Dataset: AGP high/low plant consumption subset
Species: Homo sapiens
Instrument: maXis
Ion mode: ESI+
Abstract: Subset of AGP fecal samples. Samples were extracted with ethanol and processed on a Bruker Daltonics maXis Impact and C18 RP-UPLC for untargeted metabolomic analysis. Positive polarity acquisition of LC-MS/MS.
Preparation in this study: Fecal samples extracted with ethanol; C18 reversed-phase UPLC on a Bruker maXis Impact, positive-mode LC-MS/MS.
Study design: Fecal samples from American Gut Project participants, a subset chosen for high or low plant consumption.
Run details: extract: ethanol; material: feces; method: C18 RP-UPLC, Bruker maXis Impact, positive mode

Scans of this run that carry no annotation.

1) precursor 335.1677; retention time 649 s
strong (>30%): 335.1648
medium (5-30%): 153.0094 165.0026 172.0158 177.0898 180.0263 180.8883 192.8503 201.8597 207.0835 218.8339 218.9996 226.8915 227.2012 235.0325 241.0674 242.0449 243.0703 248.8685 253.8786 254.8861 268.0153 269.8260 269.8982 272.0998 277.0980 281.8728 282.8902 286.8817 291.1275 308.8153 309.8654 310.8315 313.0866 331.1406 333.1502

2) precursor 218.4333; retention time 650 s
strong (>30%): 79.8884 81.0701 89.9364 95.0840 113.9642 131.9719 138.9685 154.9907 157.9536 168.9644 176.9884 189.0870 191.9945 194.9949 208.9358 211.8837
medium (5-30%): 168.9210

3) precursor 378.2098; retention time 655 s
strong (>30%): 335.1663 355.1901
medium (5-30%): 140.9996 151.9890 165.9742 167.0162 173.9946 283.1041 330.8225 331.1356 333.1690 336.1715 337.1802 339.1882 353.1760 354.1877 356.1902
weak (<5%): 138.9833 143.0853 152.9963 165.0314 179.0469 179.9882 201.0337 241.0441 255.0673 272.0473 282.0991 291.1030 312.8553 315.1630 332.8703 333.1462 336.8010 338.1800 351.8133

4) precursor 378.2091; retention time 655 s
strong (>30%): 335.1638 355.1920
medium (5-30%): 336.1697 337.1781 351.1607 353.1730 356.1942
weak (<5%): 155.0155 185.0085 223.0398 227.0392 227.1969 314.8495 332.8663 333.1826 354.2029 357.2023 375.2245 376.2573

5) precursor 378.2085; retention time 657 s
strong (>30%): 335.1648 355.1926
medium (5-30%): 138.9831 333.1555 334.1599 337.1821 351.1788 353.1787 354.1951 356.1931 357.2069
weak (<5%): 126.9863 134.9894 149.0063 150.0078 151.9945 189.0376 191.0204 255.0676 352.1700 355.8704 375.2161

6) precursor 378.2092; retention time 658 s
strong (>30%): 335.1674 355.1924
medium (5-30%): 227.2032 333.1513 336.1674 337.1828 353.1785 354.1847 356.1949
weak (<5%): 126.9835 140.9984 167.0144 179.0514 229.0499 270.0563 332.8582 351.1676 376.1935

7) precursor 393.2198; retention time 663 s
strong (>30%): 149.0235 329.1748 347.1883 365.1944
medium (5-30%): 74.9515 99.0797 133.0843 140.9969 153.0007 156.9990 186.0130 188.9854 189.0088 215.0358 225.0223 226.8932 237.0681 243.0656 262.0880 266.0697 296.7705 305.8148 325.1470 327.1620 330.1827 336.1669 348.1932 348.3246 349.2554 352.2060 366.1974 367.2079 367.3284 370.1993 374.3109 387.1242

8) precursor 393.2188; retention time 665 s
strong (>30%): 347.1877 348.1963 365.2001
medium (5-30%): 90.9456 114.9860 149.0224 151.0151 152.9977 165.0347 167.9769 174.9707 205.0164 208.0935 215.0374 225.0200 228.2040 233.0347 245.0431 256.8870 266.9133 281.0720 285.0731 294.1111 307.1334 309.1418 329.1793 331.3216 336.1836 336.7369 338.8171 345.1809 353.1882 354.1851 356.6781 365.1721 367.2023

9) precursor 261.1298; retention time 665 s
strong (>30%): 261.1305
medium (5-30%): 119.9118 152.9265 161.8679 165.0757 186.9315 188.9476 214.0179 214.9343 219.9308 224.9037 226.8897 227.8907 236.9159 237.0808 237.8981 243.0392
weak (<5%): 170.9378

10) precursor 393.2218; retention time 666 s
strong (>30%): 329.1814 347.1903 348.1935 365.1959
medium (5-30%): 122.0293 130.0503 134.9875 141.0067 146.9896 149.0454 157.8765 159.0184 163.0085 165.0346 168.9934 169.0316 176.9909 183.0497 191.9803 201.0215 227.2021 239.0679 244.8078 255.0837 256.8817 267.0934 322.7638 325.1557 327.1531 328.8094 331.1317 335.8230 344.8302 345.1597 389.8846 391.0779

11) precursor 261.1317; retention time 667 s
strong (>30%): 261.1325
medium (5-30%): 87.0395 121.0837 138.0931 146.9588 166.9915 188.9311 191.8728 192.9916 194.8728 199.1703 201.9869 212.9824 214.9228 215.8985 216.9073 218.8869 218.9910 224.9001 225.9154 228.2546 228.8887 237.9446 254.7687 254.8875 257.8824 258.8680 259.1080

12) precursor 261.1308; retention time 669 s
strong (>30%): 261.1284
medium (5-30%): 87.0430 109.1008 143.0094 147.9683 171.0523 183.9779 191.0851 192.9931 197.0155 202.9837 205.0020 205.0236 213.9398 222.0182 227.0446 236.8759 237.9751 239.8745 241.9095 248.9407 255.9216 256.0610
weak (<5%): 207.9822 226.8999 228.9024 244.0118

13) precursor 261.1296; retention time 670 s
strong (>30%): 261.1331
medium (5-30%): 131.9733 165.0094 177.1223 178.9199 190.9452 190.9770 198.8976 204.9439 229.1478 237.9392 242.9862

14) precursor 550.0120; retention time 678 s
strong (>30%): 115.9592 133.9695 151.9665 353.1852 526.9894 527.4963
medium (5-30%): 99.1098 102.9398 113.9634 163.0126 182.0938 184.8801 184.9509 206.0117 227.9767 241.2110 244.8761 247.9339 258.8229 287.9577 332.4034 354.7756 392.0492 396.9549 412.7594 472.4930 493.7219 501.7080 502.2132 508.6795 520.8233 526.9453 528.0011 531.0833 537.2952 546.9315

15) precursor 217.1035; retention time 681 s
strong (>30%): 217.1015
medium (5-30%): 90.9514 128.9188 140.9832 142.9783 156.9695 162.0147 177.9793 183.1035 192.9594 208.0726

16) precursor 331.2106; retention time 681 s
strong (>30%): 282.8823 331.2090
medium (5-30%): 95.0857 107.0843 121.0335 126.0423 131.0841 157.9661 187.1152 204.0058 215.0183 226.8953 234.8827 238.8928 238.9194 256.0607 269.0920 285.2809 291.0215 311.2015 322.1757 327.1600
weak (<5%): 150.9946 326.8195

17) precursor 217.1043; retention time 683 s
strong (>30%): 217.1031
medium (5-30%): 113.9644 131.9733 133.9291 144.9854 151.0547 151.9440 153.0302 171.9331 175.9673 194.9387 200.9863

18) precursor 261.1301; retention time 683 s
strong (>30%): 261.1327
medium (5-30%): 174.9827 175.9532 176.9637 196.9207 219.9897 237.1846 237.9448 255.8996 259.0863
weak (<5%): 213.1467

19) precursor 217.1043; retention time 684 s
strong (>30%): 217.1037
medium (5-30%): 113.9635 114.0889 119.0836 128.9512 133.9294 149.9383 151.9343 152.9945 178.0635 183.0130 200.9844
weak (<5%): 173.0248

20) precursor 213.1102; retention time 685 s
strong (>30%): 213.1119
medium (5-30%): 90.9476 131.0503 131.9312 149.9413 153.0000 153.0915 154.0220 155.1103 167.9456 190.0162

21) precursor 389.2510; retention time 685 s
strong (>30%): 389.2516
medium (5-30%): 90.9470 102.0616 109.0984 125.0967 129.1041 133.0887 141.9995 149.0229 149.1355 150.1417 173.0552 175.1562 193.0848 193.1971 194.0353 196.9503 201.1632 209.0213 223.0590 225.0408 247.2574 255.2122 285.0096 287.8859 342.8481 342.8760 351.8579 357.2123 371.8191 372.2360 377.2444 386.9925 387.1063 387.2401 387.3459

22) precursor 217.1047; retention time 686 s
strong (>30%): 217.1045
medium (5-30%): 96.0864 109.0638 116.9702 151.9358 153.0043 166.0878 170.1133 195.0529 196.0736
weak (<5%): 111.0384 113.9622 205.9525

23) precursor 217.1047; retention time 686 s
strong (>30%): 217.1048
medium (5-30%): 74.9372 84.0801 133.9271 151.9152 157.1004 169.9501 174.1760 175.9379 202.8372 210.0362

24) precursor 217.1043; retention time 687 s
strong (>30%): 217.1029
medium (5-30%): 104.0249 151.9454 155.0137 177.9041 195.9366 200.9738 206.9965
weak (<5%): 192.9615

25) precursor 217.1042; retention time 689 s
strong (>30%): 217.1035
medium (5-30%): 151.9109 151.9358 169.9446 174.9476 175.1078 199.0915

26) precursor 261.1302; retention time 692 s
strong (>30%): 261.1288
medium (5-30%): 98.9933 136.8484 184.9885 206.1553 241.8757 259.1149

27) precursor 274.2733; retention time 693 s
strong (>30%): 274.2751
medium (5-30%): 95.0468 102.0912 149.9385 227.9808 230.2538 256.2216
weak (<5%): 227.7698

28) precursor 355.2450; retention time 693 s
strong (>30%): 355.2426
medium (5-30%): 81.0729 109.1020 121.0968 134.0610 170.0229 181.1201 185.1361 187.1426 195.9423 203.0125 225.1576 237.1452 249.1079 254.8526 269.0786 271.0597 275.7012 282.0587 292.0674 293.3448 295.1311 297.1603 304.7992 313.8790 335.1798 338.2738 353.2264

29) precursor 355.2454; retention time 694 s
strong (>30%): 355.2455
medium (5-30%): 95.0142 95.0856 109.0651 109.0983 116.9261 131.9799 155.1852 158.0919 193.1463 211.0403 216.1037 218.1254 237.1859 244.0425 254.2073 260.0937 266.1519 288.9040 289.1963 293.1642 311.0304 336.2411 336.3091 353.1186 353.2039 353.2328 353.2649 353.3024

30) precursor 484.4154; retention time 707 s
strong (>30%): 481.4514 484.4140
medium (5-30%): 81.0681 163.1252 175.1499 243.2151 261.2574 341.2946 369.3537 464.4204 481.4123 482.2651 482.4484
weak (<5%): 87.0389 97.1018 117.0748 119.0870 135.1205 136.1238 147.1133 148.1205 149.1339 151.1494 165.1586 170.1235 179.0207 187.1251 203.1107 217.1942 221.1926 259.2151 345.2055 466.4548 467.4005 481.2127 481.2354

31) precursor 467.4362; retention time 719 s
strong (>30%): 467.4348
medium (5-30%): 285.2250 464.4164 465.4323
weak (<5%): 89.0569 97.0768 98.1048 107.0766 121.1041 124.0968 126.0171 133.0897 137.1296 147.0860 160.1171 163.1125 164.1158 177.1073 177.1683 187.0403 189.1658 242.1969 255.2245 278.2941 282.2192 311.2491 312.2514 313.2735 326.2937 353.3033 356.0774 381.1409 387.3507 409.3600 423.3760 444.8034

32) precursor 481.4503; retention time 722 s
strong (>30%): 481.4501
medium (5-30%): 81.0686 299.2491 478.4368 479.4406
weak (<5%): 88.0735 95.0881 98.0990 135.1179 151.1162 152.9043 160.0989 163.1497 172.1111 179.1773 181.1973 215.1801 231.1848 243.1812 244.2007 245.1209 245.2032 269.2033 325.2634 339.2783 347.1487 369.0287 417.0288 422.1198 422.2682 439.1616 450.3582 456.3575 464.4389 465.7253 466.4391

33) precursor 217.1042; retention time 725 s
strong (>30%): 217.1041
medium (5-30%): 216.1960
weak (<5%): 216.0893 217.1736

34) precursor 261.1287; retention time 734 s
strong (>30%): 261.1285
medium (5-30%): 108.0818 158.0965 173.0680 196.9967 203.1393 226.8924
weak (<5%): 191.1763

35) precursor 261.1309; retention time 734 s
strong (>30%): 261.1286
medium (5-30%): 95.0861 161.1054 179.1017 199.1721 219.2025 226.8862 231.9022
weak (<5%): 231.0513 249.9044 250.9074

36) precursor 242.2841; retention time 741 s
strong (>30%): 85.0991 111.0818 125.0216 158.9579 203.8880 218.9961 219.9745 231.8971

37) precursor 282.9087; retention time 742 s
strong (>30%): 89.0559 109.1006 208.8820 259.8915
medium (5-30%): 87.1057 118.9411 123.1138 125.0944 127.1457 127.9694 139.1120 153.1277 165.1615 166.1726 195.1267 206.8911 226.8965 231.8969 232.8951 236.8741 239.8848 240.2745 249.9118 250.9162 253.8972 258.8975 259.0269 261.2451 265.2503 281.1356
weak (<5%): 115.1097 220.8608

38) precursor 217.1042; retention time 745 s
strong (>30%): 217.1027
medium (5-30%): 131.9723 165.9852 167.8522 175.9529

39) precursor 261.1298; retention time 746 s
strong (>30%): 261.1317
medium (5-30%): 200.1997 218.9966 226.9033 234.8361 237.9470 249.9140 251.9118 254.8809

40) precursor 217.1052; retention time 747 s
strong (>30%): 217.1073
medium (5-30%): 86.0590 118.9630 133.9298 156.8915 169.9474
